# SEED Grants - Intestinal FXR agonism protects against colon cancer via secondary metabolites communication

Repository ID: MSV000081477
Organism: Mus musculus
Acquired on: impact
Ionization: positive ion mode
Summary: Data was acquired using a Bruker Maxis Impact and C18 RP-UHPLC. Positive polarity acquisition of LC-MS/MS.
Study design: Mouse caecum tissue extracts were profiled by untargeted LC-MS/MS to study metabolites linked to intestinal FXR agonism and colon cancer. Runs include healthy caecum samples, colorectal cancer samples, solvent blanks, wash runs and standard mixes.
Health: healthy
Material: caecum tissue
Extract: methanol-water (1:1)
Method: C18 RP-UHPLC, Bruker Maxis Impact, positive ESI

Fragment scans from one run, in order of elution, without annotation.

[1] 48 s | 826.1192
146.0596 = 21
188.0705 = 303
189.0750 = 34
205.0980 = 80
540.0025 = 23
622.0287 = 999
623.0310 = 145
624.0326 = 24

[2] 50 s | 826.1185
146.0594 = 27
188.0701 = 313
189.0744 = 38
205.0970 = 78
540.0060 = 13
622.0291 = 999
623.0322 = 126
624.0320 = 20

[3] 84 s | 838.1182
144.0824 = 48
176.0614 = 27
197.0843 = 28
217.0951 = 154
258.0001 = 33
268.9615 = 32
301.9358 = 34
391.1931 = 27
423.1097 = 29
538.4572 = 29
539.9985 = 46
542.0042 = 33
585.9642 = 27
622.0288 = 999
622.1043 = 33
623.0513 = 100
657.5261 = 32
671.9213 = 30

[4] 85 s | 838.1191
104.1056 = 27
144.0785 = 166
144.1779 = 29
217.0960 = 165
246.1221 = 26
349.1493 = 31
372.1444 = 26
446.2180 = 30
455.9886 = 26
476.1056 = 26
621.6696 = 28
622.0295 = 999
623.0318 = 92
623.1090 = 27
624.0374 = 37
632.9644 = 30
644.0048 = 32
673.0480 = 26

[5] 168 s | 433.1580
116.0688 = 91
125.0694 = 133
136.0762 = 66
179.1149 = 62
183.1547 = 71
189.0999 = 60
199.0508 = 152
201.1241 = 129
220.1458 = 174
264.1734 = 75
266.1349 = 103
272.1000 = 124
280.1687 = 109
290.1155 = 109
300.1571 = 59
312.1382 = 999
313.1385 = 270
433.1554 = 177

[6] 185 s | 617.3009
143.1173 = 999
147.1142 = 518
171.1142 = 284
171.1501 = 179
185.0910 = 190
195.0841 = 179
209.0947 = 320
213.0885 = 445
260.0968 = 200
262.1381 = 416
396.2198 = 194
477.9852 = 466
517.9162 = 204
540.0071 = 761
553.2587 = 250
554.2636 = 178
558.0120 = 231
600.2095 = 197

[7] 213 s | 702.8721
147.1101 = 104
169.1337 = 807
187.1450 = 859
197.1277 = 739
198.1298 = 155
215.1408 = 97
218.1500 = 189
288.1281 = 108
289.1869 = 130
401.2180 = 110
404.2150 = 134
419.1825 = 131
576.3030 = 128
595.8079 = 999
596.3038 = 451
596.8176 = 165
615.3027 = 123
691.3234 = 293

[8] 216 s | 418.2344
166.0843 = 88
175.0846 = 84
180.1007 = 95
193.0969 = 754
194.0970 = 84
205.0966 = 140
207.1101 = 60
233.0924 = 59
247.1429 = 59
249.1586 = 311
250.1631 = 91
276.1493 = 102
293.1500 = 286
294.1576 = 999
295.1616 = 193
301.1583 = 59
319.1666 = 56
418.2334 = 204

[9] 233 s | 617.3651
120.0811 = 209
177.1035 = 386
187.1081 = 533
188.1068 = 206
205.0967 = 999
206.1012 = 178
217.1336 = 320
261.1604 = 258
273.1602 = 352
290.1888 = 161
300.1934 = 162
318.1808 = 740
319.1790 = 150
371.2281 = 161
455.9841 = 151
477.9907 = 453
540.0072 = 741
558.0175 = 197

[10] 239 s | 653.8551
129.1004 = 99
159.0915 = 107
186.1189 = 101
187.1423 = 145
201.1240 = 999
202.1226 = 98
204.1337 = 276
228.0616 = 99
229.1187 = 339
230.1230 = 96
255.1514 = 90
270.1394 = 101
312.1599 = 223
317.2170 = 142
330.1640 = 115
414.2705 = 700
415.2678 = 199
517.2733 = 88

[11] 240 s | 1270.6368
233.1300 = 151
261.1202 = 135
261.1667 = 177
332.1620 = 345
415.1977 = 92
445.2165 = 90
445.2496 = 246
548.2321 = 116
566.2451 = 999
567.2466 = 222
568.2531 = 95
592.3116 = 211
637.2803 = 259
693.3455 = 82
705.3937 = 299
897.3959 = 463
898.4026 = 382
1270.6324 = 628

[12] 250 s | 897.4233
217.1389 = 533
245.1304 = 443
261.1592 = 268
320.1238 = 654
392.2038 = 274
405.2115 = 227
417.1775 = 444
433.2072 = 923
451.1653 = 296
471.2211 = 320
488.2517 = 225
536.2490 = 346
546.2916 = 308
564.2461 = 999
565.2484 = 253
649.3363 = 361
677.3304 = 617
897.4185 = 890

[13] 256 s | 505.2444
115.0857 = 34
154.0662 = 94
157.0761 = 43
169.0763 = 59
171.0915 = 151
203.0805 = 58
215.0846 = 52
234.1153 = 42
235.1239 = 37
307.1437 = 999
308.1490 = 227
309.1564 = 132
319.1504 = 42
321.2616 = 31
382.1749 = 71
433.2283 = 47
489.3700 = 32
505.2377 = 47

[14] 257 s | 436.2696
93.0727 = 104
100.1050 = 85
121.0985 = 109
124.0400 = 999
125.0435 = 90
125.0942 = 156
130.0682 = 85
131.0842 = 91
146.0957 = 99
147.1142 = 166
151.1129 = 165
183.1157 = 89
193.1198 = 92
209.0996 = 87
215.1136 = 93
227.1072 = 109
282.0595 = 98
300.1981 = 90

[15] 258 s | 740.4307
129.1030 = 118
143.1168 = 180
171.1124 = 359
180.1021 = 110
185.1668 = 117
213.1588 = 119
216.1003 = 189
219.1102 = 119
225.1603 = 160
227.1745 = 120
258.1428 = 140
270.1823 = 999
275.1726 = 254
383.2653 = 419
388.2529 = 244
434.1982 = 110
551.3247 = 191
738.3706 = 209

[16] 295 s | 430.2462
85.1006 = 393
121.0997 = 999
144.0818 = 484
154.1244 = 386
159.1158 = 728
187.1429 = 555
194.1222 = 518
209.1312 = 403
210.1377 = 498
213.1620 = 715
250.1922 = 389
283.2090 = 399
355.2627 = 596
413.2990 = 623
427.2534 = 501
427.3340 = 467
428.2616 = 467
428.2982 = 491

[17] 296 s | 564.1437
123.0788 = 22
147.1141 = 23
166.0509 = 16
250.1762 = 19
413.3076 = 28
446.1172 = 64
465.0955 = 17
487.2748 = 16
503.1364 = 41
504.1373 = 22
505.1339 = 718
506.1348 = 188
507.1360 = 42
547.1374 = 29
561.3219 = 23
562.1517 = 68
562.3085 = 29
564.1449 = 999

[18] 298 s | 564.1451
161.1338 = 21
169.0906 = 26
232.0807 = 27
257.0450 = 19
293.8868 = 19
382.2157 = 24
399.0899 = 21
446.1157 = 40
455.2020 = 25
503.1594 = 25
504.1248 = 29
505.1322 = 500
506.1367 = 230
507.1375 = 36
561.3448 = 25
562.1472 = 38
562.3151 = 26
564.1447 = 999

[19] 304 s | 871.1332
129.1003 = 77
159.0912 = 150
181.0602 = 78
188.1026 = 110
199.1018 = 96
216.0988 = 999
217.0997 = 176
270.1414 = 117
312.1474 = 110
329.1810 = 753
330.1852 = 102
347.2333 = 78
414.2698 = 90
415.2737 = 77
484.2881 = 115
528.2233 = 104
599.2786 = 71
629.2859 = 81

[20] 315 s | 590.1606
472.1352 = 39
473.1388 = 12
517.1368 = 7
518.1337 = 9
529.1497 = 25
530.1533 = 12
531.1471 = 598
532.1490 = 185
533.1511 = 37
588.1669 = 48
590.1607 = 999

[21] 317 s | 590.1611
409.1607 = 14
472.1393 = 21
473.1331 = 11
517.1262 = 11
529.1586 = 27
530.1567 = 14
531.1465 = 510
532.1499 = 149
533.1514 = 23
588.1652 = 48
590.1598 = 999

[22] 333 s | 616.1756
498.1531 = 19
543.1481 = 10
555.1672 = 25
556.1693 = 12
557.1637 = 360
558.1685 = 126
559.1663 = 24
598.1712 = 7
614.1809 = 57
616.1757 = 999

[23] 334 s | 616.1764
498.1504 = 33
499.1483 = 7
543.1491 = 8
555.1650 = 26
556.1714 = 14
557.1631 = 420
558.1655 = 150
559.1664 = 32
614.1823 = 63
616.1760 = 999

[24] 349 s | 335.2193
91.0534 = 77
92.0575 = 62
95.0819 = 63
109.0997 = 69
119.0433 = 64
119.0859 = 74
122.1016 = 70
167.0188 = 106
176.0955 = 73
203.0682 = 84
217.1239 = 64
231.0859 = 98
236.1998 = 67
247.0854 = 127
285.0994 = 67
294.2403 = 82
333.1718 = 111
335.2208 = 999

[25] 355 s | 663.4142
211.0602 = 76
229.0726 = 99
247.0869 = 301
251.0950 = 68
261.1004 = 70
267.0926 = 74
269.1048 = 151
273.0991 = 93
285.1001 = 106
287.1164 = 274
288.1170 = 66
303.1080 = 63
351.1850 = 369
369.1943 = 999
370.1975 = 231
387.2037 = 358
388.2134 = 62
663.4133 = 251

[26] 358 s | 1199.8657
413.2661 = 56
414.2696 = 16
415.2812 = 999
416.2850 = 239
417.2873 = 33
433.2924 = 233
434.2958 = 58
807.5729 = 187
808.5755 = 101
809.5801 = 26

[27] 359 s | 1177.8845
339.2683 = 59
340.2712 = 17
355.2638 = 10
357.2784 = 999
358.2820 = 245
359.2851 = 34
373.2724 = 12
375.2892 = 140
376.2921 = 35
393.2997 = 17
767.5809 = 19
785.5911 = 99
786.5943 = 48
787.5977 = 14

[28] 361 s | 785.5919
113.0572 = 57
120.0795 = 72
129.1040 = 159
175.1544 = 68
181.1364 = 53
187.1066 = 66
213.1621 = 71
215.1737 = 61
229.1573 = 65
243.2091 = 101
338.2574 = 62
339.2659 = 152
355.2639 = 241
356.2626 = 55
357.2791 = 999
358.2827 = 486
373.2712 = 115
394.2486 = 59

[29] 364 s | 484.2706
109.0982 = 58
124.0337 = 66
149.0966 = 81
169.0135 = 58
188.0308 = 104
196.1137 = 228
197.0441 = 73
197.1173 = 997
210.1302 = 134
211.1337 = 999
212.1366 = 200
231.0608 = 74
275.1957 = 67
464.2716 = 69
465.2805 = 59
469.2523 = 70
482.2868 = 67
484.2685 = 591

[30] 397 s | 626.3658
171.0053 = 61
184.0369 = 54
207.0046 = 138
243.0269 = 78
268.0569 = 68
286.0681 = 200
292.2993 = 771
293.3032 = 194
310.3110 = 109
390.2773 = 185
394.9803 = 47
478.9995 = 64
534.3185 = 308
535.3217 = 79
541.0117 = 185
622.0301 = 65
623.0295 = 999
624.0356 = 279

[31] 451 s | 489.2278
103.0569 = 45
105.0703 = 999
106.0736 = 140
116.9727 = 36
119.0474 = 164
137.1286 = 36
141.0034 = 41
145.1020 = 37
156.0656 = 41
163.0037 = 45
171.1199 = 37
198.0359 = 40
241.0620 = 36
249.1128 = 216
250.1040 = 39
302.7917 = 41
352.2175 = 40
487.3491 = 36

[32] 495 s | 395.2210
116.9815 = 249
131.0000 = 304
148.9646 = 232
156.9775 = 241
167.0387 = 300
170.9947 = 503
172.9882 = 240
173.0083 = 376
174.9878 = 859
176.9858 = 373
177.0047 = 342
185.0108 = 442
189.0049 = 999
190.9994 = 392
199.0248 = 365
203.0216 = 431
347.1895 = 267
367.1962 = 313

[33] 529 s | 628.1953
223.0641 = 590
224.0669 = 134
225.0424 = 550
227.0394 = 159
281.0525 = 162
285.0096 = 284
299.0627 = 680
300.0641 = 214
301.0627 = 132
355.0698 = 999
356.0687 = 325
357.0687 = 267
359.0307 = 404
360.0228 = 137
371.1036 = 146
373.0869 = 178
429.0873 = 210
625.4425 = 118

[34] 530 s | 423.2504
116.9824 = 214
153.0201 = 209
156.9793 = 285
161.0114 = 254
170.9942 = 360
173.0115 = 462
174.9899 = 999
177.0035 = 384
185.0116 = 265
187.0274 = 247
189.0063 = 994
190.9974 = 351
191.0192 = 241
199.0239 = 269
203.0230 = 334
219.0309 = 194
341.1940 = 197
377.2153 = 318

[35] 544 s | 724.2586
101.0734 = 31
249.1012 = 16
493.1626 = 17
627.1733 = 23
629.1633 = 14
667.1995 = 46
668.1982 = 26
669.2012 = 31
678.2425 = 16
683.2317 = 999
683.4292 = 16
684.2377 = 465
684.3707 = 14
684.5400 = 14
685.2298 = 522
686.2295 = 122
687.2303 = 34
701.2247 = 15

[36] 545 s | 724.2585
101.0730 = 30
137.1345 = 28
188.9700 = 21
253.1479 = 20
298.8714 = 27
449.1086 = 22
530.8141 = 23
654.1598 = 22
667.2039 = 54
668.2114 = 25
669.2044 = 29
683.2340 = 999
684.2333 = 417
685.2291 = 399
686.2310 = 65
686.2779 = 40
687.2070 = 31
687.2442 = 25

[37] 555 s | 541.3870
139.0338 = 56
151.0408 = 65
166.0632 = 117
198.0490 = 115
213.0819 = 56
219.1102 = 63
227.1235 = 54
232.9832 = 54
239.1407 = 57
276.2007 = 58
276.2715 = 59
282.1562 = 53
283.2627 = 59
303.1893 = 53
347.1654 = 53
368.8326 = 60
382.9178 = 53
541.3859 = 999

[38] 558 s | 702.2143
223.0652 = 487
224.0666 = 129
225.0434 = 261
267.0005 = 171
281.0543 = 127
285.0103 = 297
299.0651 = 589
300.0616 = 134
301.0566 = 182
303.0207 = 212
341.0172 = 164
355.0704 = 999
356.0732 = 411
357.0666 = 169
359.0278 = 426
360.0312 = 204
373.0843 = 224
429.0835 = 179

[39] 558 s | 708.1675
93.0688 = 98
144.0723 = 100
149.0511 = 87
155.0115 = 82
171.1214 = 99
299.0571 = 137
300.0617 = 152
301.0603 = 107
316.8177 = 73
358.0643 = 130
359.0672 = 105
361.0316 = 129
373.0850 = 194
374.1149 = 77
652.0933 = 74
674.4286 = 87
693.4836 = 81
708.1730 = 999

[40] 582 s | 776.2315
223.0667 = 277
225.0428 = 159
281.0486 = 122
285.0070 = 174
299.0617 = 604
300.0639 = 212
303.0238 = 132
341.0179 = 167
355.0686 = 999
356.0726 = 455
357.0685 = 207
359.0304 = 646
360.0286 = 173
361.0270 = 139
371.0997 = 245
373.0876 = 137
429.0926 = 203
446.1236 = 137

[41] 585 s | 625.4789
289.9438 = 21
330.2125 = 16
331.9548 = 43
393.9687 = 28
413.9777 = 26
415.9722 = 16
455.9847 = 35
475.9952 = 34
477.9921 = 58
478.9848 = 21
540.0053 = 156
541.0126 = 45
558.0167 = 60
559.0209 = 29
622.0283 = 999
623.0319 = 488
623.4622 = 22
625.4797 = 51

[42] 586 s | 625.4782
331.9574 = 20
332.2299 = 20
351.9587 = 16
352.9393 = 16
393.9712 = 29
395.9670 = 15
413.9819 = 19
415.9735 = 25
455.9891 = 23
475.9978 = 24
477.9886 = 47
540.0057 = 130
541.0122 = 44
558.0196 = 37
559.0179 = 22
622.0298 = 999
623.0325 = 409
625.4795 = 70

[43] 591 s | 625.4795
330.2149 = 32
331.9529 = 37
332.2307 = 22
393.9756 = 43
413.9723 = 26
415.9797 = 23
455.9879 = 32
475.9915 = 33
477.9915 = 60
478.9935 = 30
540.0076 = 120
541.0056 = 71
558.0212 = 45
559.0175 = 30
622.0286 = 999
623.0321 = 510
623.4619 = 48
625.4825 = 96

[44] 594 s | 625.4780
190.9027 = 17
245.1519 = 24
330.2205 = 42
332.2352 = 26
353.9510 = 24
393.9668 = 17
394.9720 = 27
475.9893 = 38
477.9895 = 40
478.9895 = 22
540.0048 = 135
541.0084 = 49
542.0149 = 19
558.0116 = 38
622.0292 = 999
623.0319 = 419
623.4667 = 64
625.4801 = 173

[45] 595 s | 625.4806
245.9417 = 21
330.2149 = 74
331.9559 = 32
351.9561 = 24
393.9744 = 27
413.9713 = 24
415.9811 = 19
455.9822 = 27
475.9945 = 34
477.9847 = 50
540.0043 = 116
541.0241 = 29
558.0128 = 27
559.0134 = 24
622.0285 = 999
623.0294 = 530
623.4601 = 54
625.4787 = 172

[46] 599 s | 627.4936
154.0806 = 42
184.1074 = 41
189.1221 = 85
209.1136 = 45
219.1349 = 61
223.1352 = 44
233.1553 = 45
273.1409 = 43
275.1663 = 41
275.1929 = 37
332.2306 = 119
334.2399 = 49
349.2256 = 37
355.0878 = 40
366.2396 = 51
624.0361 = 148
625.4766 = 711
627.4947 = 999

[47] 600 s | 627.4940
121.1013 = 47
149.0938 = 44
180.1147 = 41
233.1540 = 50
259.2033 = 124
261.2170 = 86
262.1494 = 33
263.1595 = 80
310.1890 = 37
331.2244 = 41
332.2379 = 147
333.2318 = 77
334.2455 = 65
366.2455 = 38
624.0292 = 59
624.4704 = 58
625.4775 = 826
627.4976 = 999

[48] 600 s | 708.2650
333.0641 = 27
433.1204 = 32
651.2119 = 67
652.2040 = 40
653.2068 = 58
654.2057 = 21
667.2362 = 999
667.7406 = 51
668.2395 = 359
668.7345 = 52
669.2366 = 571
669.7610 = 28
670.2324 = 122
671.2222 = 61
685.2399 = 116
686.2518 = 24
687.2435 = 59
708.2630 = 44

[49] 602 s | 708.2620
333.0697 = 23
433.1144 = 32
533.2265 = 19
611.1784 = 21
651.2094 = 79
652.1984 = 24
653.2128 = 27
667.2375 = 999
667.7459 = 55
668.2395 = 329
668.7405 = 59
669.2335 = 469
670.2377 = 112
671.2310 = 41
685.2492 = 52
686.2548 = 33
687.2480 = 40
708.2652 = 35

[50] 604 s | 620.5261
269.9366 = 81
289.9432 = 73
293.2448 = 96
309.9514 = 49
330.2110 = 54
331.9532 = 159
351.9674 = 67
393.9709 = 189
395.9680 = 75
413.9762 = 78
415.9717 = 124
455.9844 = 110
475.9980 = 212
477.9900 = 390
489.3914 = 118
540.0075 = 999
541.0137 = 147
558.0149 = 351

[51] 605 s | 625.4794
233.1536 = 62
259.2000 = 26
331.9534 = 24
332.2337 = 55
391.9770 = 24
393.9727 = 31
413.9791 = 31
415.9705 = 26
455.9843 = 37
475.9888 = 30
477.9849 = 55
540.0099 = 118
541.0051 = 49
558.0158 = 50
622.0273 = 999
623.0320 = 464
623.4641 = 24
625.4810 = 461

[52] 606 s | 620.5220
289.9418 = 59
329.9586 = 53
331.9543 = 88
351.9586 = 102
352.9406 = 48
393.9699 = 177
403.3599 = 165
413.9750 = 147
415.9733 = 138
455.9890 = 142
457.9824 = 52
475.9877 = 182
477.9900 = 398
479.0026 = 73
489.3910 = 47
540.0065 = 999
541.0083 = 73
558.0166 = 399

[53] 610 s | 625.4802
190.9021 = 27
261.1411 = 57
289.9402 = 25
291.9370 = 27
331.2210 = 41
354.9360 = 28
393.9641 = 29
413.9819 = 24
455.9898 = 31
475.9930 = 32
477.9907 = 82
478.9922 = 29
540.0076 = 116
541.0124 = 52
558.0191 = 39
622.0303 = 999
623.0325 = 546
625.4800 = 377

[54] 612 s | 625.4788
245.9356 = 26
248.9874 = 26
261.1451 = 79
289.9388 = 24
330.2191 = 26
331.9606 = 26
332.2245 = 40
393.9696 = 54
394.9820 = 27
477.9885 = 59
479.9951 = 36
540.0034 = 131
541.0146 = 47
542.0174 = 25
558.0175 = 53
622.0286 = 999
623.0341 = 357
625.4802 = 365

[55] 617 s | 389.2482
122.0950 = 60
166.0760 = 69
168.0385 = 54
175.1578 = 98
184.8892 = 155
212.0993 = 52
225.0125 = 65
331.1272 = 65
331.2131 = 52
387.2270 = 150
387.2590 = 92
389.2502 = 999

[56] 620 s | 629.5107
95.0559 = 82
167.0820 = 52
173.1337 = 64
220.2050 = 56
236.0326 = 52
241.0754 = 56
284.9706 = 48
289.0348 = 56
299.0519 = 57
307.1278 = 55
307.1505 = 52
337.1129 = 47
351.3156 = 59
389.9851 = 48
496.2934 = 56
626.4883 = 86
627.4930 = 937
629.5119 = 999

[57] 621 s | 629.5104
109.0977 = 55
125.0166 = 57
128.9527 = 54
134.0169 = 54
184.8871 = 82
199.1649 = 73
225.0186 = 56
238.0048 = 64
285.0147 = 66
332.2312 = 131
338.1482 = 70
359.0306 = 80
377.2174 = 55
430.1027 = 59
570.9578 = 54
626.4879 = 65
627.4954 = 999
629.5084 = 766

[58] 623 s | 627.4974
109.1034 = 47
123.0801 = 42
140.0676 = 48
145.1003 = 70
148.0849 = 54
165.0827 = 52
175.0337 = 51
175.1419 = 46
225.0422 = 68
227.0967 = 49
245.2290 = 73
299.0675 = 80
330.2218 = 89
333.2367 = 58
355.0749 = 66
624.0281 = 47
625.4757 = 248
627.4937 = 999

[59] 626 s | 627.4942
175.0342 = 40
175.1041 = 34
176.0647 = 47
176.9825 = 46
216.9194 = 47
219.1371 = 53
246.2295 = 42
258.1035 = 34
275.1696 = 43
330.2192 = 49
332.2269 = 52
334.2501 = 59
388.9351 = 39
589.5412 = 40
624.0287 = 79
625.0422 = 89
625.4795 = 95
627.4971 = 999

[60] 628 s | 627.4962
97.1014 = 44
135.0845 = 61
152.1124 = 39
162.0502 = 55
165.1681 = 38
178.9047 = 41
207.0984 = 41
234.0967 = 38
271.0514 = 44
275.1641 = 69
284.8155 = 41
332.2334 = 54
349.7597 = 37
560.4998 = 42
590.5181 = 50
624.0286 = 44
625.4749 = 61
627.4944 = 999

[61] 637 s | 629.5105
102.0776 = 108
129.9885 = 69
135.1195 = 67
185.9860 = 65
208.9306 = 97
216.9229 = 63
217.9299 = 66
223.0495 = 68
223.1295 = 65
224.0701 = 66
337.1077 = 66
355.0671 = 76
371.3601 = 65
393.0396 = 67
559.4989 = 60
626.4675 = 103
627.4894 = 572
629.5097 = 999

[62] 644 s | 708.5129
162.0579 = 54
383.1407 = 91
439.1993 = 126
440.1988 = 55
495.1373 = 42
495.2664 = 877
496.2734 = 343
497.2710 = 60
539.9534 = 36
551.3293 = 986
552.3317 = 554
553.3328 = 44
607.3888 = 999
608.3958 = 376
609.3981 = 142
663.4529 = 679
664.4611 = 330
665.4553 = 140

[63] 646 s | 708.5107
363.1716 = 26
383.1418 = 38
439.2019 = 228
440.2091 = 75
495.2646 = 961
495.3442 = 38
496.2713 = 306
497.2796 = 40
551.3297 = 895
552.3301 = 430
553.3339 = 63
607.3914 = 999
608.3908 = 328
609.3916 = 66
663.4515 = 580
664.3980 = 27
664.4557 = 294
665.4584 = 100

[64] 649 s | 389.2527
155.0412 = 66
182.8910 = 59
184.8943 = 51
230.0356 = 56
311.3089 = 60
387.1955 = 62
387.2312 = 140
387.2688 = 76
389.2506 = 999

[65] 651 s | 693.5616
120.0047 = 67
157.0011 = 67
175.0465 = 72
190.9044 = 122
193.9964 = 68
217.0440 = 55
272.9771 = 77
326.7849 = 67
347.0252 = 59
353.2652 = 163
403.0645 = 59
417.9836 = 67
467.0692 = 54
693.5673 = 999

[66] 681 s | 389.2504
164.0255 = 76
165.0589 = 72
184.9779 = 61
193.0816 = 56
200.1048 = 60
261.1453 = 58
270.0851 = 54
287.1454 = 83
307.0616 = 69
338.0099 = 55
341.1954 = 61
342.1553 = 58
387.2310 = 399
387.2735 = 135
389.2512 = 999

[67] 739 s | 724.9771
582.0205 = 98
602.0212 = 67
619.9427 = 46
622.0278 = 35
663.9448 = 50
681.9559 = 143
683.9510 = 225
684.9485 = 54
685.9489 = 72
701.9609 = 999
702.9633 = 151
703.9596 = 421
704.9629 = 49
711.9554 = 147
712.9575 = 36
713.9498 = 83
714.9471 = 21
724.9725 = 34

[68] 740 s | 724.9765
232.9325 = 24
560.9917 = 36
582.0110 = 66
602.0259 = 57
622.0293 = 19
663.9434 = 47
681.9546 = 149
683.9504 = 207
684.9539 = 25
685.9572 = 81
701.9617 = 999
702.9576 = 172
703.9617 = 382
704.9731 = 59
711.9567 = 154
712.9584 = 28
713.9574 = 72
724.9723 = 65

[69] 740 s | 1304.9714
174.9007 = 14
248.8981 = 14
622.0263 = 14
637.9427 = 16
683.9510 = 212
684.9525 = 21
685.9559 = 46
687.9554 = 16
701.9622 = 999
702.1024 = 15
702.9651 = 118
703.9602 = 396
704.9645 = 34
705.9761 = 20
711.9575 = 114
712.9579 = 27
713.9529 = 43
1304.9752 = 211

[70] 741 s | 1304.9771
204.0906 = 14
248.9019 = 16
291.1447 = 12
622.0184 = 16
681.9517 = 19
683.9531 = 237
684.9710 = 14
685.9497 = 80
686.9370 = 13
701.9628 = 999
702.9632 = 123
703.9630 = 431
704.9668 = 60
711.9619 = 157
712.9579 = 19
713.9496 = 30
1108.5221 = 12
1304.9739 = 202
